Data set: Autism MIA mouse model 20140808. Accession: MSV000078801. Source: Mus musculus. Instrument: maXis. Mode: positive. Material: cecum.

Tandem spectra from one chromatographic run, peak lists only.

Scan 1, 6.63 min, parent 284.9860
111.0058:67 152.0595:100 180.0000:71 189.0203:66 202.0834:61 204.0313:72 205.1462:61 212.0070:57 215.9653:58 232.9701:57 244.9290:68 247.1372:61 270.0356:62 277.0899:58

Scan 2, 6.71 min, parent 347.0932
159.0275:31 164.9815:27 204.0027:27 206.0241:31 214.9873:26 215.0193:35 215.9651:35 230.9809:37 231.9936:33 239.9860:100 248.9929:44 326.9982:46 327.9900:29 336.0033:49

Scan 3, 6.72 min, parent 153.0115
108.9953:30 110.9973:42 114.0812:37 115.0070:65 120.0074:46 121.9913:35 127.9864:35 133.9987:38 134.0425:47 134.9430:100 135.9323:30 136.0366:37 137.0636:31 140.9931:35

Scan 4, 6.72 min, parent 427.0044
191.9868:18 236.9980:100 304.1567:20 308.0077:21 315.0832:20 327.9998:19 329.0010:19 329.9939:20 331.0580:32 336.9958:22 339.9843:21 396.4566:18 406.0317:20 425.0515:18

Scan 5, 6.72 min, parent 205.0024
103.0137:53 104.9585:49 106.9930:77 117.0159:56 136.9915:49 137.0171:58 140.9836:59 160.0084:52 166.9590:100 170.0150:59 173.0106:51 181.0159:78 182.0165:54 202.9956:57

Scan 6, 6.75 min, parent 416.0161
147.0259:71 153.9867:87 183.9908:82 187.9825:62 193.0367:78 200.9693:58 229.0739:78 313.0463:66 319.0012:89 319.0273:67 319.9997:100 327.0034:88 364.0043:60 397.0400:65

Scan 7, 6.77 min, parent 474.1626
133.0314:73 147.9958:39 166.0840:39 177.0291:43 202.9729:39 223.0053:41 227.0500:51 249.0849:42 274.9883:45 276.0858:100 294.1020:53 308.0215:41 456.1525:73 463.4638:42

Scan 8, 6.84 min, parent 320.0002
124.9884:91 143.0020:98 144.1081:66 146.0073:69 151.0134:67 171.0254:63 173.0048:100 207.0200:70 214.9993:66 226.0808:62 233.0886:61 266.9470:69 271.7474:62 318.1811:84

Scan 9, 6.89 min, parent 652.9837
215.0204:73 238.9838:72 262.9393:64 328.0147:62 366.0349:75 367.9930:65 458.0132:78 458.9328:68 459.0905:64 460.9733:100 462.0405:84 463.0185:75 467.9865:68 561.4579:75

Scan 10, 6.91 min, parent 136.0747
101.0374:83 108.0527:86 108.0693:69 133.9815:100

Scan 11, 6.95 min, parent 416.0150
129.0221:76 151.9901:61 175.0236:71 178.0072:58 221.0121:64 226.0630:82 242.0066:61 306.0156:66 310.9923:100 312.9928:59 319.0075:81 320.0020:99 328.0150:86 356.9681:79

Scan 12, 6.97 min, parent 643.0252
256.0377:39 259.9726:46 266.9601:35 275.9511:96 308.0174:66 357.0831:37 374.9732:38 389.0924:37 405.1408:36 443.9913:36 449.9693:100 450.0620:53 450.9910:65 451.4848:36

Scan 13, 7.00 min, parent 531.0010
129.0212:72 163.8266:60 187.1168:68 226.9591:62 276.0019:74 304.9829:62 334.9875:63 335.9849:64 336.9670:81 337.0388:63 340.1247:62 341.0537:72 434.9866:100 451.9997:61

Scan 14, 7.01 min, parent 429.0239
113.0430:15 218.1007:15 234.1089:14 235.0323:16 236.9986:100 238.9720:33 239.0242:17 240.0756:15 247.9631:14 315.0765:14 334.9982:19 342.0196:14 358.8470:19 372.9999:14

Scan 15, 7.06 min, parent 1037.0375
460.9535:51 462.9585:21 478.9721:85 479.9697:30 493.5426:19 652.9792:100 653.9739:30 654.9670:25 656.9922:24 752.4980:19 845.0102:58 845.1732:24 846.0101:55 847.0033:22

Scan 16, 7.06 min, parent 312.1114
122.1251:28 131.0118:31 151.9897:31 156.0739:32 158.9939:40 191.0079:32 194.0034:31 214.0030:100 217.0593:30 223.0119:30 266.9723:38 276.0912:70 294.0986:62 312.1121:38

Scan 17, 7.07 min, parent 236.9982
102.0654:54 109.0680:45 135.0413:41 154.9903:48 156.0715:47 165.9971:46 167.9988:49 173.1252:40 175.0033:82 190.9993:55 194.0617:49 216.9909:100 235.1237:52 236.9984:45

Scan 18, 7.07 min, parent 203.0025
107.9970:45 130.0532:50 140.0114:58 147.0228:46 148.9555:57 149.0128:52 160.0136:55 164.0328:56 181.0136:84 182.0247:76 183.0177:100 184.1071:49 187.0145:56 191.0080:50

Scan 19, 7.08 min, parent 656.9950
175.0256:100 270.0517:49 271.1017:49 293.0657:43 319.0365:40 339.0876:46 367.9669:51 368.0653:48 385.0583:41 398.0303:41 423.0306:43 434.9794:44 463.4644:47 467.0414:43

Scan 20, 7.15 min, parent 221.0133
94.9866:27 101.9950:21 112.9689:25 117.9858:24 141.0332:27 143.9813:24 168.9768:27 178.0625:25 185.9922:24 186.0437:21 187.9798:25 189.0050:100 191.0014:22 212.0004:28

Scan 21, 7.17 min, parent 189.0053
101.9932:54 111.0057:51 129.0346:47 130.0560:43 134.0379:35 134.9418:37 139.0003:100 142.0623:51 142.1215:36 144.0600:53 147.0467:34 159.9832:50 170.0849:36 172.0563:42

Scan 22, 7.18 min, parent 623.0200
212.9900:22 236.9981:100 247.9700:21 319.0257:23 334.9799:93 335.9901:34 336.9764:20 337.9713:20 344.9796:18 409.0141:19 429.0226:19 429.9660:18 431.0041:72 431.9875:22

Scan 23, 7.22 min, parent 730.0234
345.0891:34 345.9708:26 354.9755:32 363.9783:55 440.0851:26 441.9795:33 448.0844:26 450.9894:49 537.9942:97 538.4930:100 538.9934:36 539.5002:39 541.4919:38 542.5014:32

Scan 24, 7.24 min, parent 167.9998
97.9927:58 101.9972:70 111.0014:84 111.0040:77 111.0125:94 115.9987:92 121.1036:75 122.9751:62 126.9696:100 143.0097:59 146.0130:84 150.9742:88 155.0201:64 158.9940:81

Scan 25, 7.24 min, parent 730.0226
215.0195:66 338.9961:29 344.9973:27 354.0417:28 363.9832:43 441.0542:31 441.9775:45 446.9746:39 450.9875:100 451.9843:28 536.5532:29 537.9914:99 538.0358:53 540.9874:32

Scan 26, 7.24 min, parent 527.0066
140.9861:35 167.9628:40 191.0432:36 193.0315:49 221.0442:40 237.9618:60 238.9536:36 243.9341:39 256.9799:45 333.0621:40 333.9881:54 334.9860:100 335.0503:53 336.0672:46

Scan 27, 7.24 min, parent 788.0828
212.0098:20 257.0501:20 275.0415:18 301.0410:15 308.0192:46 327.0222:15 371.0115:21 389.0236:21 407.0308:100 408.0345:38 409.0233:23 599.0571:54 600.0510:16 601.0451:20

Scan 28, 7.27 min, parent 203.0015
96.9366:49 120.0882:45 124.0425:50 129.0641:57 134.0012:49 135.0262:67 140.0044:58 146.0023:58 147.0156:60 149.0128:56 161.0137:55 164.0099:51 172.0122:54 181.0235:100

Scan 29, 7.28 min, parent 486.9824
111.0098:50 129.0176:55 152.0215:39 157.0092:41 212.0090:75 224.7935:43 248.9563:39 259.0237:40 292.9955:40 293.0675:42 297.0582:100 297.0856:46 312.9701:42 450.9670:42

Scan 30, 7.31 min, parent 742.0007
230.9920:65 258.9405:57 355.9557:61 367.9589:88 379.9323:57 423.1570:60 450.9766:58 454.0885:58 458.5200:100 540.1234:58 546.9804:65 547.5063:66 553.5332:64 554.6004:77

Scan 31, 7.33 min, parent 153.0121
97.0050:92 120.0096:100 124.9942:76 125.9966:80 139.0214:29 140.9954:42 142.1002:92

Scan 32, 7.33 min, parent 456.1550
145.0451:43 147.0345:49 158.9964:40 166.0995:48 174.1047:40 230.1500:45 259.0846:42 263.0589:92 265.1432:41 269.0004:42 276.1424:91 437.0415:42 438.1928:100 453.1506:42

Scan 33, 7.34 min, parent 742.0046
215.0163:100 340.0400:59 356.0647:56 361.9496:55 362.9301:60 363.9522:67 450.4702:66 450.9805:83 546.5021:96 547.5010:58 548.0041:60 549.5454:61 550.9868:64 638.6663:62

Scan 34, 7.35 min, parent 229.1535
113.0810:21 114.0567:21 124.9920:22 140.0502:20 142.1049:21 144.0076:20 146.0045:22 166.0866:27 168.0038:30 177.0053:30 184.9713:20 189.0016:46 212.0056:22 229.1560:100

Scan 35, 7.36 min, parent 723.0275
217.0328:11 322.9854:10 338.9673:19 347.9789:21 365.9781:14 433.9946:14 434.5039:15 434.9932:23 529.9998:24 531.0002:100 531.4952:41 531.9915:14 532.9598:11 656.9841:12

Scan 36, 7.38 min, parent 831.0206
258.9802:13 403.0002:13 428.9514:19 429.9783:13 444.9885:100 446.9644:58 464.9727:24 537.9969:14 545.9885:17 637.0156:52 638.0170:24 638.9895:59 639.9907:32 643.0352:21

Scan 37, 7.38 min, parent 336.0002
96.0477:59 141.1064:68 142.0959:60 144.0672:58 156.9619:62 158.0825:100 201.9515:64 206.1096:60 210.9825:71 241.0480:80 288.9508:58 301.1471:56 302.1313:55 304.1358:59

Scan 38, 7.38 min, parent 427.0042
165.9790:27 179.9887:23 207.9607:23 212.0149:26 236.9961:100 244.9877:26 250.9809:22 264.1112:22 274.1350:26 285.0146:22 320.1471:22 328.9942:23 337.0070:27 390.9945:32

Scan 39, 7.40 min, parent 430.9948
129.1047:11 194.9434:13 220.1019:12 236.9977:100 238.9748:15 240.0995:17 241.0295:14 242.0369:14 248.9941:21 312.0516:14 333.0545:12 381.1427:12 423.1489:14 429.1996:12

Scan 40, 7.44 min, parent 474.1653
107.9908:41 151.9897:45 228.0730:62 258.0779:73 276.0863:44 277.0665:38 284.0339:44 294.1003:100 336.0060:38 383.0396:37 384.9528:40 400.0599:37 435.0195:37 456.1533:79

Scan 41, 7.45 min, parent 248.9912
57.9620:46 96.9972:49 124.9898:49 140.9860:72 142.9787:46 148.9943:54 150.9937:46 168.0280:46 169.9917:52 183.0778:56 190.0001:52 212.9977:51 218.9795:46 232.1059:100

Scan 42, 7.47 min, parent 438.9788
158.9724:100 197.9951:64 215.0107:72 226.9930:86 290.1620:59 317.0343:60 320.9800:60 334.9767:57 363.9777:86 419.0519:57 421.0048:81 422.9579:59 427.3063:70 438.9752:98

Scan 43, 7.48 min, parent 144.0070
97.9551:33 102.0171:31 107.9597:27 111.0061:100 114.0557:30 115.9963:31 119.0617:39 120.0066:67 125.0075:42 129.0097:30 133.9882:46 134.9394:29 138.9439:25 140.9879:57

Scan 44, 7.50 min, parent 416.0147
134.9994:45 142.9760:46 147.0297:62 148.0223:46 175.0256:93 196.9667:45 198.9951:55 222.9932:65 232.9907:52 319.0078:100 326.9982:97 335.9979:65 368.0005:48 404.9941:50

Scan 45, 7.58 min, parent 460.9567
158.0102:61 183.9614:58 185.9382:67 215.0165:87 231.1041:60 247.9317:63 260.0363:58 261.0456:63 319.9838:64 363.9667:100 392.1098:63 398.3120:64 423.0005:86 434.9699:63

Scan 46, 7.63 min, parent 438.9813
127.0456:67 129.1114:54 132.9548:100 159.0264:56 199.0065:63 202.9587:56 245.0562:61 264.9682:68 270.9867:56 309.9218:54 316.1322:54 317.9556:54 326.9785:54 383.0860:55

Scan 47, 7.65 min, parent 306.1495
134.0040:22 144.0099:22 154.0039:20 166.0001:31 167.0232:20 175.0226:28 179.9940:31 189.0040:100 191.0161:21 212.0066:100 221.0227:27 235.0075:33 248.9928:29 257.9335:21

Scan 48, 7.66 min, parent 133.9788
89.1021:48 97.0031:61 104.1126:32 110.9932:43 115.9879:47 116.9342:36 124.9763:66 133.9783:100

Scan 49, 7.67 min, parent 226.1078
132.9719:62 134.0564:60 140.9654:52 142.0837:50 151.0596:57 153.9868:60 159.1397:48 161.9688:51 166.9560:76 179.9835:52 181.0521:54 184.9701:100 185.9707:62 200.9582:55

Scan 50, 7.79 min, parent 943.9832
359.1406:33 379.1307:42 547.2313:37 558.1466:36 562.0949:39 633.0157:38 723.3312:50 752.1162:51 753.5402:39 786.8696:42 821.7922:54 874.7124:51 941.2513:36 943.9889:100

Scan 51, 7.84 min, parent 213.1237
124.9764:52 133.9785:100 134.9398:54 140.9876:33 149.9919:54 151.9918:43 152.9527:40 156.9980:49 163.9876:32 165.9987:63 174.9635:34 189.0106:45 194.9533:33 213.1244:37

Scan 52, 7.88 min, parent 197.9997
100.9895:47 107.0053:41 110.9717:43 134.0771:40 138.9686:69 141.0545:43 156.9674:46 157.0916:43 158.9714:44 161.0086:45 161.9562:46 162.9573:41 174.9709:100 193.0074:46

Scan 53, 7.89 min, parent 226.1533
138.9649:100 143.0024:58 149.9740:62 156.9798:91 170.9523:60 172.9941:58 173.9815:62 174.9138:61 184.0315:57 184.9667:84 186.9671:100 192.9994:69 209.9297:62 217.1590:72

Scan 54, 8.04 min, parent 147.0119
92.9878:51 106.9664:36 113.0072:36 115.9743:50 116.9323:40 123.0127:48 124.9738:42 125.0011:48 129.9996:71 132.0199:53 133.9771:51 135.9912:76 138.0107:40 142.9849:100

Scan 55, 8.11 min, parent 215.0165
111.0015:86 115.9793:90 134.9406:92 134.9795:79 143.9914:86 150.8715:90 153.0358:93 156.9818:83 161.0288:86 163.0309:80 166.0282:85 183.9937:83 200.9490:85 212.9222:100

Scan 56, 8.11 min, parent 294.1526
137.0288:52 142.0007:48 179.0111:47 230.9348:59 238.2776:47 245.0434:47 248.9910:48 254.9501:46 258.1315:54 260.9090:44 267.1122:45 276.1466:100 292.1370:62 294.1496:51

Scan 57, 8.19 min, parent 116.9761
87.9887:100 94.8394:93 97.9886:88 110.9763:22

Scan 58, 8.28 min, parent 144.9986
88.9483:46 100.1134:52 108.0198:45 108.9913:63 110.9786:48 116.9294:46 118.0659:60 124.9691:100 125.9842:75 133.0110:46 133.8286:56 133.9791:58 142.9873:57 145.0021:51

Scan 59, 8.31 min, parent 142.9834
97.9514:61 97.9711:59 98.0912:49 106.9614:54 110.0463:60 115.0369:55 121.9914:49 122.0200:54 122.1035:57 124.0093:58 124.9744:100 131.0233:66 133.9779:75 142.9815:52

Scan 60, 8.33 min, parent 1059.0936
121.0628:46 122.0671:31 138.0955:62 139.0871:44 454.2340:38 472.3027:30 540.9926:30 644.2160:37 667.8672:33 739.2526:47 830.4504:45 872.0793:30 921.9936:100 999.7144:38
